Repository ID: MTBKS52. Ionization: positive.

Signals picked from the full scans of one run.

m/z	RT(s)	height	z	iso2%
565.214	808	3.7e1	-	-
183.962	808	2.1e1	-	-
128.952	808	1.7e1	-	-
571.213	808	8.1e0	-	-
263.243	808	2.7e1	-	-
715.196	808	1.1e1	-	-
509.293	809	5.6e1	-	-
112.964	809	7.5e0	-	-
112.519	810	4.1e1	-	-
115.965	810	3.7e1	-	-
111.960	810	9.0e0	-	-
531.249	810	6.3e1	-	-
110.018	810	5.9e1	-	-
137.964	810	3.5e1	-	-
207.011	810	6.1e0	-	-
338.281	811	9.8e1	-	-
417.235	811	4.9e1	-	-
606.621	811	8.3e0	-	-
606.169	811	7.1e0	-	-
562.208	811	2.4e1	-	-
527.419	811	7.1e0	-	-
139.988	812	1.0e2	-	-
141.967	812	9.8e1	-	-
509.282	812	6.1e1	-	-
165.985	812	5.1e1	-	-
113.015	812	3.5e1	-	-
435.251	812	3.4e1	-	-
605.204	812	1.9e1	-	-
124.959	812	1.4e1	-	-
444.346	813	1.5e1	-	-
569.176	813	6.5e0	-	-
140.996	814	5.4e1	-	-
144.983	814	1.7e1	-	-
154.974	814	6.5e1	-	-
289.890	814	7.1e0	-	-
109.024	814	6.1e0	-	-
491.156	815	2.8e1	1	-
526.429	815	1.3e1	-	-
113.966	816	4.1e1	-	-
443.311	816	3.8e1	-	-
